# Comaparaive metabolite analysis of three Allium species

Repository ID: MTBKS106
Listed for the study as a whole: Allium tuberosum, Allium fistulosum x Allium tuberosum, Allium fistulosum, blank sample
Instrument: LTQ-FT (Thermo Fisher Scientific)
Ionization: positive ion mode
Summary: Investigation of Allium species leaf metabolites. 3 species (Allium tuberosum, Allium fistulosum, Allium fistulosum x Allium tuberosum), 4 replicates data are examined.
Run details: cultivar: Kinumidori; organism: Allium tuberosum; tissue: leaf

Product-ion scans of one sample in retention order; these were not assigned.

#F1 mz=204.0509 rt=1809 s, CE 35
94.9717|102
105.0400|165
119.1568|195
147.1431|388
148.9446|213
163.0892|159
176.0555|1000
177.0413|279
178.0949|97
183.1133|146

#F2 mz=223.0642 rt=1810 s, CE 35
207.0169|1000
209.0646|73

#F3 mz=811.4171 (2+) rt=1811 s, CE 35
666.0793|155
679.7874|261
680.5110|299
722.6199|126
736.6053|1000
737.4062|145
788.1736|136
1065.4866|81
1164.4801|130
1165.4875|86

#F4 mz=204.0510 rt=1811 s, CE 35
119.1063|308
163.0030|109
166.1072|192
176.0121|1000
177.1440|458
183.0099|164
187.1637|116
188.8204|240
191.9830|217
197.1143|114

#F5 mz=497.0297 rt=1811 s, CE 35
230.9371|207
411.2387|211
434.3208|183
452.8674|327
455.8445|671
464.2845|254
478.2820|509
479.1518|1000
480.4730|308
482.1170|319

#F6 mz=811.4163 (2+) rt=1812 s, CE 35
666.5237|151
680.1207|764
681.0480|133
736.3798|1000
737.0252|764
788.0865|244
793.3016|135
801.6845|117
1164.5310|224
1165.5251|155

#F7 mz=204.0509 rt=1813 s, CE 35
105.1255|200
133.1296|248
147.1943|650
157.8385|299
161.0293|320
163.1603|201
168.0430|488
176.1300|1000
177.0033|773
182.1519|328

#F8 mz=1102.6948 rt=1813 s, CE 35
485.3064|203
486.2925|130
647.2971|284
648.2576|298
665.2641|1000
666.3094|900
892.4863|141
1044.4327|259
1083.5645|152
1084.6843|426

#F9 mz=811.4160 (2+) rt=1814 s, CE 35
666.0790|122
679.8292|287
680.5723|234
723.0543|73
736.6196|1000
737.5506|154
788.0816|161
793.2095|84
1164.4990|148
1165.5479|103

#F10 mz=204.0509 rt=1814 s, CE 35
95.0489|336
105.1117|219
119.1331|173
121.0478|435
152.0792|301
161.2082|1000
166.1948|486
177.0085|753
182.7943|281
188.9115|216

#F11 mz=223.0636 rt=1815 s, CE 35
207.0413|1000
209.0421|73

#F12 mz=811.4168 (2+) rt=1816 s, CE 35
666.0679|131
680.1545|456
681.0494|84
722.6606|107
736.5841|1000
737.5300|202
787.8538|91
788.5837|154
1164.5558|146
1165.6436|96

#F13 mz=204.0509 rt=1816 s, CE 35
133.1128|193
147.1572|1000
152.0564|377
174.1881|304
175.9754|795
177.0098|461
182.9634|366
185.9651|211
191.8905|237
194.8596|136

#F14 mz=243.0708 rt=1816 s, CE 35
133.1682|266
172.0501|364
197.0600|474
198.8899|819
202.1051|906
222.0217|352
225.2398|1000
228.0056|238
234.0734|456
240.8937|319

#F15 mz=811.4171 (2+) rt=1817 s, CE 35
666.5194|148
680.0679|711
680.8397|154
722.6285|201
736.2996|934
737.0297|1000
787.8332|180
788.6154|212
1164.5428|256
1165.6150|152

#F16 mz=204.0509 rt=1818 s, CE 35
95.0510|334
133.0738|276
147.1373|1000
158.1071|228
163.0243|383
169.1321|522
170.0007|218
176.1574|919
177.0341|831
186.2248|265

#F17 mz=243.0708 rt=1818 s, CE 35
183.1824|415
197.0023|318
198.7705|523
202.0252|410
215.1249|477
219.9264|303
224.9935|1000
227.7962|287
234.0493|399
235.0650|846

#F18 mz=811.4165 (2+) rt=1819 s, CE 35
666.1137|144
680.0968|509
681.0270|117
722.6263|110
736.5970|1000
737.5210|202
788.1513|194
1065.4607|76
1164.5410|164
1165.5242|103

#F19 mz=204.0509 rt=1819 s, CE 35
133.0789|404
147.1500|893
161.0853|291
162.8403|799
166.0094|551
173.8243|263
175.0882|559
175.9772|1000
176.9143|712
186.0261|229

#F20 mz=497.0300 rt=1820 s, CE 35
248.9257|183
349.9395|152
390.7156|167
415.2685|210
422.2610|150
433.0398|329
451.0473|170
453.4249|203
478.3654|747
479.1238|1000

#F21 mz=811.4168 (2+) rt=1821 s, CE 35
666.0303|145
679.8104|246
680.4155|245
722.6210|137
736.6170|1000
737.4810|192
788.1955|174
1065.4968|89
1164.5139|187
1165.5457|94

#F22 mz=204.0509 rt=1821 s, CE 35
133.0564|169
147.1617|184
158.1772|122
161.1287|376
162.1206|138
163.0975|129
176.0608|1000
177.0277|417
189.1801|197
191.8671|117

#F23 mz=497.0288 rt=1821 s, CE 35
375.1492|184
405.0403|225
411.3360|150
450.8153|446
453.3062|298
460.4849|250
478.1489|361
479.1137|1000
480.1012|145
487.8594|207

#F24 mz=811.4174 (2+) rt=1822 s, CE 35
666.4835|73
680.0775|465
681.0131|92
736.5821|1000
737.5077|198
788.1708|176
793.5001|78
801.7787|71
1164.5625|161
1165.5708|102

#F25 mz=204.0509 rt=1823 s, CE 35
120.0330|188
133.0762|457
148.1299|353
161.0990|239
168.1057|301
169.1857|339
175.8708|1000
177.0446|743
186.2320|274
189.1864|178

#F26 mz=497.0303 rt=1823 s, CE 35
409.0200|179
423.0906|262
424.8674|201
432.7826|224
455.6995|173
460.7174|237
464.2265|200
478.3036|549
479.1449|1000
482.1104|173

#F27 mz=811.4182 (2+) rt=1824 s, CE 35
666.0952|117
679.8235|277
680.5389|235
722.6218|110
736.5714|1000
737.5156|172
788.0789|174
801.7969|65
1164.6022|163
1165.5278|79

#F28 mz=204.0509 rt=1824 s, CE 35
94.9663|152
119.1384|428
133.0712|661
161.1162|628
163.0950|242
165.9788|353
168.0753|371
174.2205|305
176.1474|1000
177.1387|429

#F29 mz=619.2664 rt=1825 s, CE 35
335.0511|58
336.0414|91
385.2659|46
441.0176|160
441.8734|426
456.0359|339
456.8886|1000
573.1031|49
574.9799|43
601.2062|58

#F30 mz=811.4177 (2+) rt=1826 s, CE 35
666.0418|154
680.0852|450
680.9770|105
722.6533|117
736.5978|1000
737.5095|254
788.1560|206
1065.5479|83
1164.5337|156
1165.5260|141

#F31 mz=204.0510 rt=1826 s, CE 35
95.0737|326
105.1151|272
133.1448|884
161.1837|900
167.2123|337
175.2095|393
176.1033|1000
177.0424|424
185.7931|379
189.1992|492

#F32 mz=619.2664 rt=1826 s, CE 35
335.0568|85
335.9462|107
384.8044|92
441.0485|100
441.8699|354
456.0538|406
456.8601|1000
572.9247|49
575.0329|40
600.9879|48

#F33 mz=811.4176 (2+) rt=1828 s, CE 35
666.0396|122
680.0811|455
681.0117|87
736.5833|1000
737.4807|164
788.1863|198
793.5628|76
1065.5297|77
1164.5430|187
1165.5103|91

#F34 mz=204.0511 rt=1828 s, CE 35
119.0297|195
121.1135|189
133.1077|644
147.1051|717
161.1673|546
168.8408|126
173.9430|147
175.9462|1000
177.0228|311
194.0593|113

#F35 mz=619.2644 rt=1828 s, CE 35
335.0935|76
336.1284|70
441.0238|153
441.9822|409
455.9736|343
456.8235|1000
464.3249|44
572.9603|86
575.0519|58
601.2927|55

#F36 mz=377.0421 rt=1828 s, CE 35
307.9784|316
309.0685|1000

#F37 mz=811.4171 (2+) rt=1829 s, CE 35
665.8231|141
680.0870|856
681.0767|202
722.6870|267
736.3492|1000
737.0925|998
788.1530|329
801.6780|154
1164.5780|241
1165.5632|183

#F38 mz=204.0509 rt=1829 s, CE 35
147.1299|1000
159.8804|93
161.1792|458
166.1107|105
167.1884|116
168.1497|150
176.1017|375
177.0336|209
179.2053|107
186.1542|116

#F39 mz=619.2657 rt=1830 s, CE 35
335.0287|68
336.1109|103
440.8190|193
441.9429|421
456.0328|436
456.8585|1000
573.1279|71
574.1944|38
575.1134|56
601.0988|120

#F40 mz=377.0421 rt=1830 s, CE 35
307.9547|297
309.0092|1000

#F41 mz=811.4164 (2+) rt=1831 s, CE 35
665.7914|83
680.1363|450
681.0027|109
722.6061|110
736.5734|1000
737.5553|191
787.8618|130
801.7656|80
1164.5244|157
1165.5229|94

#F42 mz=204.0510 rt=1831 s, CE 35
119.0109|553
140.0957|245
156.0417|209
161.1460|629
163.1224|279
165.9606|358
171.9217|269
176.0965|1000
177.0688|540
186.1652|488

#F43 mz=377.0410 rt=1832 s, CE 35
308.0435|428
308.9750|1000

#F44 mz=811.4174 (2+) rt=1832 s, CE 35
666.1160|144
679.8538|290
680.5427|277
722.6155|143
736.5707|1000
737.5222|215
788.1187|227
793.2482|86
1164.5537|199
1165.5156|113

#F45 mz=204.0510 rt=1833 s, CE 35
108.9496|184
119.1313|206
133.1593|399
147.1240|1000
148.0196|142
161.0134|182
165.9384|212
167.0078|212
176.0433|671
177.0065|455

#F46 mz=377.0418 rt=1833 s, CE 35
307.9536|273
308.9701|1000

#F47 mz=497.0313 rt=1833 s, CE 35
382.1700|228
410.9852|239
451.1468|232
455.9992|360
461.0853|399
475.4394|223
478.4705|772
479.1963|1000
480.5446|343
481.7138|209

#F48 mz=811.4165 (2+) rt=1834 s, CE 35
680.1017|889
681.0174|161
722.5875|209
736.2846|957
737.0543|1000
788.2161|325
793.6613|131
1065.4462|141
1164.6021|304
1165.5719|167

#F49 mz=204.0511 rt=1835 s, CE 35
119.1398|282
133.0975|315
147.0773|1000
148.0780|375
163.1077|489
168.1933|256
175.2130|461
176.0343|677
177.0362|531
183.1490|506

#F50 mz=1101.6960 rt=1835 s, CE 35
485.3977|190
486.2649|171
647.3353|257
648.3385|296
665.3198|959
666.3135|1000
893.2952|113
1044.5029|310
1083.8638|121
1084.6671|399

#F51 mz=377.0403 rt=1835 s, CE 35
307.9646|317
308.9698|1000

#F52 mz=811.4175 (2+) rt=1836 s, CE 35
665.8208|88
666.4709|84
680.1115|433
680.8987|72
722.5632|122
736.5793|1000
737.5061|205
788.0898|194
1164.5063|163
1165.5608|91

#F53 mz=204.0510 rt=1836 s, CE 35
95.0391|163
138.1019|104
162.1303|196
163.0513|220
166.0820|150
176.0491|1000
177.0052|462
179.1444|168
183.0836|133
189.1340|198

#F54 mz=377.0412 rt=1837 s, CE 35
307.9893|333
308.9749|1000

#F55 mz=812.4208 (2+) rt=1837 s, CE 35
666.3681|99
680.7585|557
681.5970|111
723.5142|156
736.8997|561
737.5866|1000
789.0307|292
802.6765|100
1165.5774|106
1166.5939|144

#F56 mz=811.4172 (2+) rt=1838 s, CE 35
666.0876|233
680.0801|902
722.5964|247
736.2880|912
737.0367|1000
787.8687|181
788.4715|152
1065.5000|124
1164.5906|286
1165.5392|183

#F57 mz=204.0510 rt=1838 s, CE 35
133.0148|152
147.0820|265
166.0057|187
168.9754|138
175.8638|1000
176.9388|214
183.1377|123
185.0611|232
189.0698|262
192.0352|161

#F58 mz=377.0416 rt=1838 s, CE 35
307.9885|342
309.0069|1000

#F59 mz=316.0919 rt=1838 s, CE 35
198.2312|315
255.9040|302
270.2959|345
273.2185|1000
275.1321|280
285.9713|391
288.1863|673
297.1363|339
298.0596|670
301.1700|388

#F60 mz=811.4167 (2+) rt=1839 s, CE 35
666.5424|67
680.1116|466
681.1146|96
722.6392|111
736.5539|1000
737.5813|181
788.1810|159
1164.5588|162
1165.5369|83
1221.5669|73

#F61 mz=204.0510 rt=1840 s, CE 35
119.1618|110
138.1640|126
161.9666|165
167.1467|109
168.1750|204
176.1610|1000
177.0294|480
178.9270|191
183.1431|240
187.9929|123

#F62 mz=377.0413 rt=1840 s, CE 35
307.9606|342
308.9545|1000

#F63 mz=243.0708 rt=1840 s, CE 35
143.0595|152
169.2147|111
187.0571|128
188.8966|111
199.0302|828
202.1011|599
219.0432|135
222.0918|292
225.1219|1000
234.2536|109

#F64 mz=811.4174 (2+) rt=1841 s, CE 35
666.1488|132
680.0644|500
680.9948|108
722.7020|124
736.5765|1000
737.5283|201
788.1155|228
793.5131|79
1164.5302|164
1165.5660|114

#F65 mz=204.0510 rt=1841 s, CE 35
131.9594|237
140.0779|298
161.1768|366
162.8233|491
166.0943|197
167.0846|259
168.1837|257
176.0852|1000
176.9553|593
189.2391|146

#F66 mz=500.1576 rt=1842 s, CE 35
278.2128|183
340.1857|129
427.2946|118
446.9321|163
459.0888|372
469.3541|220
481.5298|203
482.2733|175
484.0902|1000
485.0891|804

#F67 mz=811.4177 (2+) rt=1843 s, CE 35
666.5062|81
680.0805|488
681.0095|89
722.4539|84
723.0604|92
736.5817|1000
737.5641|188
788.0953|159
1164.5563|170
1165.5543|108

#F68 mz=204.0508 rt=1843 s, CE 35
138.0674|323
162.1176|402
162.9726|548
166.0488|350
167.1424|521
173.8215|429
175.0568|440
177.0131|1000
189.1367|280
194.0941|277

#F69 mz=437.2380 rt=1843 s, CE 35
195.1502|152
302.9852|132
343.3282|149
346.9752|1000
383.8789|241
391.1483|302
407.7393|189
418.2645|168
419.1778|646
421.2682|134

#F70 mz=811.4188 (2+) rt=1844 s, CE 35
666.0701|97
679.8076|222
680.5024|273
722.6505|134
736.6040|1000
737.5695|148
787.8420|83
788.5361|114
1164.5541|155
1165.5385|94

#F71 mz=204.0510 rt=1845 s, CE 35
132.0535|338
140.0112|429
146.9084|271
176.0113|702
177.0363|1000
180.9587|174
184.0496|226
188.0672|162
189.2386|273
192.0724|209

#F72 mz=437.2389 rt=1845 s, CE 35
303.0581|556
331.2278|615
347.1277|409
350.8224|694
381.0375|393
390.8419|337
392.4200|685
401.0452|368
405.2586|520
419.3322|1000

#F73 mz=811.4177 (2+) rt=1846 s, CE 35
666.1000|208
680.0523|740
680.9910|182
722.7178|217
736.2980|940
737.0499|1000
788.6162|233
1065.4397|128
1164.5397|277
1165.4772|174

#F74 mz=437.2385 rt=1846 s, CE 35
305.6967|305
332.2353|301
346.9718|505
372.9735|262
391.2023|618
396.0434|206
414.0680|238
417.3221|231
419.0631|1000
420.8929|215

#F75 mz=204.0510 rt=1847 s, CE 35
112.1036|146
131.9884|216
140.0832|116
148.1567|175
168.0282|406
175.1842|205
176.1361|1000
177.1206|640
189.1157|455
192.0547|243

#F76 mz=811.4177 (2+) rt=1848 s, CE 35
680.0416|819
681.0326|176
722.5524|163
736.3096|918
737.0422|1000
788.1092|294
793.5452|125
1065.5049|145
1164.5331|284
1165.5474|159

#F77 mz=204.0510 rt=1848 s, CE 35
160.2004|394
162.0024|490
163.0676|638
166.0766|352
167.9647|437
169.0066|339
177.0953|1000
179.1387|536
189.1197|672
190.0196|388

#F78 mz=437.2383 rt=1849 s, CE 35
277.1307|350
342.8524|339
347.1277|352
379.1391|525
394.0218|404
409.1517|628
418.4997|707
419.2526|1000
427.7778|539
433.0659|401

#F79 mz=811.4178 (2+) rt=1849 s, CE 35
666.0950|125
680.0791|455
681.0466|89
722.6829|131
736.6027|1000
737.6290|155
788.1426|189
1065.5199|76
1164.5427|143
1165.5579|110

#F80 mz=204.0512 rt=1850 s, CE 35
120.1382|91
121.0230|131
140.0887|189
162.0865|198
162.9764|208
166.9374|128
169.1513|253
175.8699|1000
177.0625|783
183.0356|129

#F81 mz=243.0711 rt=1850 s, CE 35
145.0570|128
187.2246|280
199.2111|528
201.1482|246
202.1174|499
210.8935|186
219.9644|224
223.1072|134
225.0517|1000
234.2324|211

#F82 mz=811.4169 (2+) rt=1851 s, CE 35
666.5729|80
680.0939|481
681.0943|82
722.6468|143
736.5981|1000
737.4797|200
788.0643|176
1065.5193|90
1164.4894|156
1165.5183|130

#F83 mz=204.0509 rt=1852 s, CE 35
139.9653|308
158.0854|191
166.1570|205
167.0314|285
168.0376|290
176.0019|953
177.0876|1000
183.1772|272
185.2045|216
189.2121|333

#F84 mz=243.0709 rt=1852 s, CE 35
169.9203|211
186.8207|274
189.2287|248
196.9216|304
198.9990|416
202.0232|426
210.9987|263
222.2161|281
225.0482|1000
233.7848|249

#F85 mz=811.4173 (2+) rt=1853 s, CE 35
665.8494|85
680.1218|479
680.9857|89
722.6411|115
736.5758|1000
737.5431|192
788.1736|159
1065.4475|74
1164.5326|152
1165.5193|99

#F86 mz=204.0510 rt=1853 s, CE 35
159.9808|313
163.0210|470
166.1158|153
173.9309|170
176.0912|1000
177.0062|198
178.1874|126
184.1730|160
195.1279|272
201.2512|79

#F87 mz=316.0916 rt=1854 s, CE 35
259.0647|233
274.1617|352
275.0146|815
279.9091|242
287.0519|249
288.2990|406
297.3252|382
298.2285|1000
299.7318|258
306.8448|350

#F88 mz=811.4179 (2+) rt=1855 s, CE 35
666.0891|140
679.8358|306
680.6959|282
722.6329|153
736.6180|1000
737.5158|223
788.0240|198
793.5320|83
1164.5299|166
1165.5371|83

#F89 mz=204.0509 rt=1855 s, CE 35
81.0791|118
137.9655|176
140.0006|233
147.1929|117
163.0828|199
169.0548|82
176.1125|1000
176.9556|694
186.1956|110
194.0134|191

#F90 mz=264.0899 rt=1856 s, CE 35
217.8446|101
223.0025|39
235.0936|26
235.9231|26
249.0316|1000
251.0490|22

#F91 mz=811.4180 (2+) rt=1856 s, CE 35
680.0799|701
681.0340|150
722.5958|187
736.3254|752
737.0463|1000
788.2043|345
1065.5483|129
1164.5685|270
1165.6217|174
1221.5615|124

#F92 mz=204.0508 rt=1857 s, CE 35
146.0922|130
147.1751|313
154.1646|253
162.1895|178
163.0988|391
175.9316|1000
176.9047|436
186.0866|136
193.9868|187
195.2512|181

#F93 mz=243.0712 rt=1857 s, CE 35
181.0380|218
187.2204|175
196.9185|324
199.0080|180
202.0475|457
215.0557|351
222.0638|316
225.0618|1000
233.8448|478
235.1884|634

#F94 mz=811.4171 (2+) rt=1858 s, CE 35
666.1101|132
680.1082|531
681.0287|111
722.7048|149
736.5565|1000
737.4886|205
787.8402|107
1164.5145|170
1165.5731|109
1221.6006|84

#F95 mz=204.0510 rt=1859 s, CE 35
163.0126|301
166.1892|417
169.1329|231
174.0246|212
176.1654|533
177.0687|1000
183.0429|243
186.1817|173
190.2164|177
195.1472|327

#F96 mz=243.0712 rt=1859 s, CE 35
102.1122|190
185.0412|280
187.2164|293
197.0528|267
198.9744|309
202.0237|703
212.0456|285
225.1910|920
226.0592|213
235.1764|1000

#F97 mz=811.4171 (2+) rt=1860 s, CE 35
666.0856|120
679.8091|246
680.4916|281
722.6468|119
736.6025|1000
737.5424|128
788.1093|172
1065.5323|75
1164.5085|158
1165.5627|91

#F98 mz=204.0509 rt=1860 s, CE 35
133.0905|604
135.0979|315
147.1752|743
165.9590|335
168.0368|396
169.2134|271
175.0278|372
175.8986|1000
176.9195|742
195.2505|315

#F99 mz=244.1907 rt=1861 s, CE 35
202.0508|34
226.1895|1000

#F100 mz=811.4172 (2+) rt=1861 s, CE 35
666.0709|141
679.7920|222
680.5676|280
722.6336|114
736.6448|1000
737.5123|139
788.0960|191
1065.5078|70
1164.5251|172
1165.5591|108

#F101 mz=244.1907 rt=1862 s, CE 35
226.1551|1000

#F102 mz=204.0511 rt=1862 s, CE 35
147.1388|374
160.1628|163
163.0935|182
166.0686|138
168.0434|135
174.8152|316
176.0512|1000
177.0091|413
179.0495|201
183.1455|220

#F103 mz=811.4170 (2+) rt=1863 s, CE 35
665.8739|82
680.0971|489
680.9994|106
722.6248|117
736.5842|1000
737.4682|199
788.1398|166
793.6285|71
1164.4980|158
1165.4844|105

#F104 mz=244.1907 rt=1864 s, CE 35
226.1774|1000

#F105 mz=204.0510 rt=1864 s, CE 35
160.0275|209
162.9184|359
166.0989|445
168.1029|289
169.1697|292
175.9947|1000
177.0188|804
183.2294|197
184.1029|203
189.1142|366

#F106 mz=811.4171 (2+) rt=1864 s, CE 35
666.0895|101
680.0972|450
681.0472|103
722.5620|96
736.5923|1000
737.5035|196
788.1578|183
1065.4417|70
1164.5737|156
1165.5645|103

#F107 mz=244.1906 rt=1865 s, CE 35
226.1705|1000

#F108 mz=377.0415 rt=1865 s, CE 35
308.0462|392
308.9545|1000

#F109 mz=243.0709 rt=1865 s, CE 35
161.0955|168
178.9440|111
187.1652|101
197.1839|214
198.9465|288
202.1313|665
215.0313|166
225.2182|1000
228.0878|110
234.9411|433

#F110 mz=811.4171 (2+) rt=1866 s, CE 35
679.8848|368
680.5731|299
723.0432|105
736.5962|1000
737.5916|220
788.1478|222
793.1755|87
1065.4890|99
1164.5403|202
1165.5557|127

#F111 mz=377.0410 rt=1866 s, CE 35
308.0085|382
308.9902|1000

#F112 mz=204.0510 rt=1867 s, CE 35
118.9294|490
162.9040|409
165.9398|424
167.1726|410
168.1535|349
169.1982|217
176.0594|1000
177.0117|896
184.0605|245
188.9877|244

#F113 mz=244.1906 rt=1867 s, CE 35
202.0227|39
226.1198|1000

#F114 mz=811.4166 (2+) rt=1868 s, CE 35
666.1490|113
680.1219|441
681.0432|84
722.6350|102
736.5981|1000
737.5087|215
788.1542|141
1065.4241|62
1164.5581|146
1165.5912|84

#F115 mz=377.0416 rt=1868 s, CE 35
307.9829|320
308.9716|1000

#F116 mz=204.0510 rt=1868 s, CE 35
138.1447|165
140.9515|82
148.1765|140
155.8987|86
162.9532|142
165.9674|154
168.0761|225
176.0592|980
177.0041|1000
186.2225|251

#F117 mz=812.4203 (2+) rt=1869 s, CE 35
667.0601|127
680.0302|118
680.8057|489
681.5449|144
723.4243|112
736.7465|353
737.5363|1000
789.0873|260
802.7765|124
1166.5803|155

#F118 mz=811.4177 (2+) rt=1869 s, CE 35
680.0797|489
681.0247|91
722.5921|127
736.6116|1000
737.3632|159
788.1660|207
793.1990|75
1065.4924|76
1164.5247|150
1165.5675|90
